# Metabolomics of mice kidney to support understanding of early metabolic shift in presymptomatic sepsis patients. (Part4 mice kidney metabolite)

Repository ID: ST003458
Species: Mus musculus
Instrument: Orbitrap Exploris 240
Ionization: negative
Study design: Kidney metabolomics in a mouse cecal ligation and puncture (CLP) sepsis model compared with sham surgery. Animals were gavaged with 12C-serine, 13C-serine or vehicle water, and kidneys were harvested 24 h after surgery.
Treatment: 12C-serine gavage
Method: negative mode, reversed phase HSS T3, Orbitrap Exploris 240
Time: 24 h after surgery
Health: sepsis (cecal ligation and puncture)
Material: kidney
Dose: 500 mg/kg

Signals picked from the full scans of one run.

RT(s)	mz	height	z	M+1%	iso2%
5	100.934	1.8e6	-	-	-
9	215.868	1.4e6	1	2	64
9	125.873	1.4e6	1	3	59
12	137.899	6.4e5	-	-	-
13	145.931	2.5e6	1	3	1
14	132.868	1.3e6	-	-	-
15	146.939	2.3e6	1	2	1
15	190.928	1.3e6	-	-	-
15	198.936	1.0e6	-	-	-
15	102.949	9.0e5	1	3	-
15	231.932	7.2e5	-	-	-
15	187.942	5.7e5	-	-	-
18	134.865	1.0e6	-	-	-
19	155.874	6.1e5	-	-	-
31	145.931	2.0e6	-	-	-
43	112.986	6.5e5	-	-	-
48	207.837	5.4e5	-	-	-
51	225.897	2.2e6	1	3	-
51	135.902	2.1e6	-	-	-
51	215.868	1.7e6	1	2	63
51	125.873	1.6e6	1	3	62
51	197.902	6.1e5	-	-	-
54	227.894	7.2e5	1	4	-
54	235.926	2.5e6	1	5	-
54	145.931	2.3e6	-	-	-
55	112.986	7.7e5	-	-	-
61	158.978	6.9e6	1	12	15
61	174.956	6.2e6	1	3	1
61	272.959	3.5e6	1	28	27
61	130.984	3.1e6	1	1	1
61	146.961	1.3e6	1	2	-
61	288.936	1.3e6	1	14	14
61	114.989	9.1e5	1	2	15
63	207.931	1.1e6	-	-	-
65	248.960	4.1e6	-	-	-
65	180.973	2.3e6	-	-	-
65	254.926	2.3e6	-	-	-
65	232.944	6.4e5	-	-	-
65	112.986	2.0e7	1	2	-
65	96.970	1.5e7	-	-	-
65	164.957	4.4e6	-	-	-
65	128.960	4.1e6	-	-	-
65	270.900	3.0e6	-	-	-
65	264.934	3.0e6	-	-	-
65	286.874	1.9e6	-	-	-
65	280.908	1.6e6	-	-	-
65	180.931	1.4e6	-	-	-
65	196.947	1.0e6	-	-	-
65	186.939	6.7e5	-	-	-
65	216.928	5.6e5	-	-	-
66	102.957	2.5e6	-	-	-
66	154.928	1.1e6	-	-	-
66	104.954	8.0e5	-	-	-
66	118.931	5.7e5	-	-	-
67	215.033	1.7e7	1	6	32
67	92.928	2.9e6	-	-	-
67	108.902	9.0e5	-	-	-
67	197.808	5.2e7	1	2	45
67	195.811	4.1e7	1	2	-
67	160.842	1.1e7	-	-	-
67	162.839	1.1e7	-	-	-
67	201.802	5.0e6	-	-	-
67	104.035	3.1e6	1	3	-
67	193.816	2.3e6	-	-	-
67	202.079	1.7e6	1	15	-
67	181.966	1.5e6	-	-	-
67	132.868	1.2e6	-	-	-
67	134.865	9.1e5	-	-	-
67	171.006	8.2e5	-	-	-
67	243.966	5.9e5	-	-	-
67	158.847	5.6e5	-	-	-
68	124.007	3.3e7	1	2	5
68	132.030	5.3e6	1	4	-
68	225.062	4.0e6	1	8	2
68	271.004	1.9e6	-	-	-
68	179.056	1.6e6	1	12	-
68	286.978	1.1e6	-	-	-
68	131.046	6.8e5	-	-	-
69	193.035	1.8e7	1	6	-
69	110.985	7.1e6	-	-	-
69	78.959	5.9e6	-	-	-
69	154.062	2.4e6	1	8	-
69	273.824	1.9e6	-	-	-
69	271.827	1.8e6	-	-	-
69	249.022	1.7e6	-	-	-
69	235.850	1.5e6	-	-	-
69	113.024	1.3e6	-	-	-
69	131.035	1.2e6	-	-	-
69	237.847	9.9e5	-	-	-
69	103.004	7.7e5	-	-	-
69	318.050	6.3e5	-	-	-
69	275.821	6.1e5	-	-	-
69	175.025	5.3e5	-	-	-
69	191.020	1.2e6	-	-	-
69	143.952	9.1e5	-	-	-
70	231.932	2.2e7	-	-	-
70	187.942	1.8e7	-	-	-
70	232.931	2.4e6	1	17	-
70	188.942	1.7e6	1	16	-
70	157.931	1.2e6	-	-	-
70	229.937	1.1e6	-	-	-
70	185.947	9.8e5	-	-	-
70	229.012	8.4e5	-	-	-
70	175.942	6.2e5	-	-	-
70	233.930	5.9e5	-	-	-
71	324.094	3.6e6	-	-	-
71	195.051	4.2e7	1	7	1
71	177.040	9.1e5	-	-	-
71	145.062	8.8e5	-	-	-
71	391.110	7.4e5	-	-	-
72	118.051	3.7e6	1	5	-
72	124.991	2.7e6	1	2	4
72	175.072	1.4e6	-	-	-
72	74.025	7.1e5	-	-	-
73	173.104	5.9e6	1	7	-
73	245.043	1.5e6	1	9	-
73	131.083	1.4e6	-	-	-
73	146.046	2.6e7	1	6	1
73	165.041	5.0e6	1	6	1
73	383.100	3.6e6	1	14	-
73	128.035	2.1e6	1	5	-
73	102.056	9.9e5	-	-	-
73	151.077	7.3e5	-	-	-
74	179.056	2.7e6	1	6	-
74	353.090	1.9e6	1	13	3
74	367.105	1.7e6	1	12	-
74	381.085	1.5e6	1	15	-
74	323.079	1.4e6	1	9	-
74	300.040	8.9e5	-	-	-
74	382.104	8.8e5	-	-	-
74	385.116	8.2e5	-	-	-
74	138.971	6.9e5	-	-	-
74	101.024	5.3e5	1	6	-
74	126.905	1.2e7	-	-	-
74	215.033	5.4e6	1	7	34
74	226.801	1.3e6	-	-	-
74	217.048	1.3e6	-	-	-
74	355.105	1.0e6	-	-	-
74	369.121	8.8e5	1	15	-
74	94.981	6.8e5	-	-	-
74	325.095	5.6e5	-	-	-
75	68.996	2.0e6	-	-	-
75	224.804	1.8e6	-	-	-
76	139.985	5.6e6	1	2	8
76	135.030	3.2e6	1	4	-
76	339.110	7.0e5	-	-	-
76	120.013	5.8e5	-	-	-
77	181.072	2.1e6	1	6	-
77	89.025	1.8e6	1	3	-
77	151.061	1.7e6	1	6	-
77	194.104	1.2e6	1	7	-
77	119.035	6.5e5	-	-	-
78	205.083	9.0e5	1	7	-
78	256.050	6.2e5	1	8	-
79	112.986	4.2e6	-	-	-
79	293.013	1.2e6	-	-	-
79	275.002	8.8e5	-	-	-
79	155.874	8.3e5	-	-	-
79	157.872	5.7e5	-	-	-
79	142.999	5.7e5	-	-	-
79	245.043	5.3e5	-	-	-
79	256.059	2.8e6	1	8	29
79	214.997	1.7e6	-	-	-
79	161.009	1.6e6	-	-	-
79	395.096	5.9e5	-	-	-
80	365.049	7.3e6	1	9	4
80	347.038	2.2e6	1	10	-
80	329.028	9.5e5	-	-	-
80	149.046	7.9e5	1	5	-
80	134.865	6.6e5	-	-	-
81	185.022	1.0e8	1	4	1
81	371.051	1.2e7	1	10	-
81	406.112	8.2e6	1	13	3
81	231.932	7.6e6	-	-	-
81	187.942	6.2e6	-	-	-
81	110.985	4.2e6	-	-	-
81	202.079	1.4e6	1	11	-
81	279.945	1.1e6	-	-	-
81	284.947	7.9e5	1	12	-
81	232.931	7.9e5	1	21	-
81	152.996	7.4e5	-	-	-
81	188.942	6.7e5	1	13	-
81	260.125	1.2e6	1	10	-
81	492.113	5.6e5	-	-	-
82	152.002	8.8e5	-	-	-
82	132.868	8.7e5	-	-	-
82	110.976	7.5e5	-	-	-
82	191.020	7.1e5	1	9	-
82	309.887	6.2e5	-	-	-
82	157.037	1.6e6	1	6	-
82	152.986	1.5e6	-	-	-
82	68.996	1.5e6	-	-	-
82	146.939	7.4e5	-	-	-
82	289.116	6.8e5	1	10	-
82	334.076	6.1e5	-	-	-
83	300.040	8.8e5	-	-	-
84	189.088	1.0e6	1	8	-
84	215.160	5.5e5	1	10	-
84	263.002	6.2e5	1	6	-
85	160.842	6.5e5	1	3	98
86	273.911	9.0e5	-	-	-
86	275.908	5.5e5	1	5	-
88	256.059	2.6e6	1	9	31
88	159.078	8.1e5	1	8	-
89	334.076	1.9e6	1	11	2
89	324.094	1.0e6	-	-	-
89	308.099	8.4e5	1	11	-
89	328.037	7.3e5	-	-	-
89	103.004	6.0e5	-	-	-
89	87.009	1.1e6	1	3	-
90	149.046	6.6e5	1	6	-
91	273.911	1.4e6	-	-	-
91	275.907	8.5e5	-	-	-
91	237.934	8.2e5	1	5	32
91	89.024	7.3e5	-	-	-
91	155.874	6.8e5	-	-	-
91	88.040	1.8e6	-	-	-
92	178.978	5.8e5	-	-	-
92	206.973	5.2e5	-	-	-
93	235.926	1.5e6	1	4	-
93	100.934	6.9e5	-	-	-
93	217.083	3.1e6	1	8	-
93	247.094	1.1e6	-	-	-
93	130.062	9.7e5	-	-	-
93	189.088	7.9e5	-	-	-
94	305.013	2.7e6	1	9	-
94	226.996	2.0e6	1	7	32
94	173.009	6.4e5	-	-	-
95	290.088	6.3e5	1	11	-
95	166.018	2.5e6	1	4	5
96	133.014	1.4e7	1	5	1
96	115.004	1.8e6	1	4	-
96	275.022	5.8e5	-	-	-
98	207.051	6.5e5	1	6	-
99	68.996	6.9e5	-	-	-
100	287.008	1.3e6	1	8	4
103	215.869	1.0e6	1	2	69
103	125.873	9.7e5	-	-	-
103	127.870	5.8e5	1	2	17
106	225.897	1.2e6	1	3	33
106	178.978	7.2e5	1	4	11
108	254.982	1.8e7	1	7	4
110	332.068	3.5e6	1	13	2
110	260.994	1.1e6	-	-	-
110	68.996	1.1e6	1	1	-
110	217.004	7.4e5	-	-	-
110	288.078	7.0e5	-	-	-
110	378.073	6.9e5	1	16	-
111	145.931	1.5e6	-	-	-
114	235.926	1.6e6	1	4	2
115	203.104	1.1e6	1	8	-
115	208.028	1.1e6	1	6	5
115	206.973	6.7e5	1	5	-
117	224.023	1.3e6	1	6	5
122	207.837	5.8e5	-	-	-
122	100.934	5.5e5	-	-	-
122	205.840	5.3e5	-	-	-
123	225.897	1.4e6	1	4	31
123	215.868	1.3e6	1	2	67
123	125.873	1.3e6	1	2	60
123	135.902	1.2e6	1	1	33
123	207.931	5.2e5	-	-	-
125	89.024	3.1e7	1	0	1
125	187.042	2.8e6	1	6	1
125	231.967	2.7e6	1	3	2
125	90.028	9.2e5	-	-	-
125	186.045	6.8e5	1	4	26
126	243.968	9.7e6	-	-	-
126	173.963	1.5e6	-	-	-
126	244.968	1.1e6	1	11	-
126	155.952	8.2e5	-	-	-
126	227.937	5.7e5	-	-	-
127	231.099	6.0e5	1	9	-
128	171.947	6.3e5	-	-	-
128	210.044	1.7e6	1	6	4
133	217.119	5.5e5	1	7	-
136	100.934	6.7e5	-	-	-
137	145.931	1.2e6	-	-	-
139	100.934	8.8e5	-	-	-
140	145.931	2.0e6	1	2	-
140	231.932	1.3e6	-	-	-
140	396.012	1.2e6	1	16	-
140	292.966	1.2e6	-	-	-
140	187.942	1.1e6	-	-	-
140	148.044	5.8e5	1	5	4
141	68.996	8.4e5	-	-	-
145	100.934	8.6e5	-	-	-
150	178.978	7.6e5	-	-	-
150	111.020	2.1e6	1	4	1
150	68.996	7.4e5	-	-	-
151	205.840	7.7e5	1	2	107
152	215.869	2.2e6	1	2	65
152	125.873	1.9e6	1	2	65
154	137.899	5.5e5	-	-	-
158	252.900	1.1e6	1	3	60
158	262.929	9.9e5	1	6	31
158	272.958	5.4e5	1	7	-
158	128.035	1.2e6	1	7	-
163	258.182	5.3e5	1	11	-
166	100.934	9.3e5	-	-	-
171	287.926	2.9e6	1	7	61
171	297.955	1.5e6	1	8	31
171	307.984	1.0e6	1	11	3
171	68.996	7.8e5	-	-	-
182	100.934	1.0e6	-	-	-
182	129.936	5.2e5	-	-	-
185	187.109	6.4e5	1	7	-
192	248.950	2.3e6	1	7	31
192	160.061	1.1e6	1	7	-
192	258.978	6.8e5	1	5	1
192	284.926	6.1e5	1	5	61
213	227.894	7.0e5	1	4	-
213	197.902	5.8e5	-	-	-
214	135.902	1.9e6	1	1	31
231	275.010	1.2e6	-	-	-
231	360.099	9.9e5	1	16	-
234	100.934	7.4e5	-	-	-
237	225.897	2.3e6	-	-	-
237	215.868	1.8e6	1	2	1
239	207.931	8.2e5	-	-	-
239	235.926	2.3e6	-	-	-
241	146.939	9.1e5	-	-	-
242	285.073	1.8e6	-	-	-
242	68.996	7.0e5	-	-	-
242	380.224	1.4e6	1	15	4
242	426.230	8.3e5	1	17	3
247	215.869	1.7e6	1	2	64
247	127.870	9.3e5	-	-	-
250	145.931	2.8e6	1	2	-
251	275.010	2.1e6	-	-	-
252	360.099	5.8e6	1	16	2
252	406.104	2.3e6	1	18	3
252	491.194	1.4e6	1	25	5
252	231.020	1.2e6	1	5	-
252	316.109	1.1e6	1	13	-
252	276.018	9.6e5	1	7	6
252	445.188	7.7e5	1	24	4
253	68.996	9.8e5	-	-	-
254	145.931	2.4e6	1	3	1
255	89.024	6.0e5	-	-	-
256	217.119	6.5e5	1	11	-
257	206.973	7.4e5	-	-	-
257	135.031	9.2e6	1	5	-
260	175.025	1.1e6	1	6	-
262	225.897	1.4e6	1	3	33
262	215.869	9.1e5	1	2	68
262	125.873	8.1e5	1	2	66
264	218.067	8.6e5	1	9	-
265	217.119	5.7e6	1	10	-
265	231.932	2.0e6	-	-	-
265	187.942	1.7e6	-	-	-
265	262.087	5.3e5	1	9	4
265	68.996	1.4e6	-	-	-
265	180.067	1.3e6	1	11	-
265	324.989	5.2e5	-	-	-
267	286.188	8.1e5	1	13	-
269	225.897	1.2e6	1	3	30
269	135.902	9.6e5	1	1	34
269	125.873	6.7e5	1	2	62
269	215.868	8.1e5	1	2	60
270	263.023	3.1e6	1	9	2
271	237.934	1.6e6	1	5	31
271	227.905	1.5e6	1	3	62
272	103.040	1.5e6	1	5	-
272	247.962	1.2e6	1	7	-
274	151.026	9.2e6	1	6	-
274	245.114	8.6e5	-	-	-
276	243.062	1.1e7	1	10	1
276	357.055	9.6e6	1	13	2
276	279.039	6.6e6	1	9	31
276	112.986	6.2e6	1	2	1
276	289.068	1.6e6	1	10	-
276	306.058	1.5e6	1	11	-
276	387.985	1.2e6	1	14	3
276	231.135	9.3e5	1	12	-
277	367.927	1.6e6	1	11	56
277	359.109	1.1e6	1	19	3
277	377.956	9.6e5	1	12	28
277	115.040	6.7e5	1	5	-
278	219.081	5.4e5	-	-	-
280	245.114	2.4e6	1	10	-
280	336.060	1.7e6	1	10	-
281	258.146	1.5e6	1	11	-
282	225.897	1.1e6	-	-	-
282	135.902	9.2e5	-	-	-
282	215.868	7.3e5	-	-	-
282	125.873	6.4e5	1	3	64
284	161.046	3.6e6	1	7	1
284	249.934	1.4e6	-	-	-
284	143.035	5.3e5	-	-	-
284	285.910	5.2e5	-	-	-
285	231.135	3.3e6	1	9	-
288	337.044	1.7e6	1	10	-
288	320.065	6.7e5	-	-	-
289	194.049	9.0e5	1	5	4
291	225.897	1.2e6	-	-	-
291	135.902	1.1e6	-	-	-
291	215.869	8.3e5	1	3	62
291	125.873	7.4e5	-	-	-
296	341.060	1.8e6	1	12	-
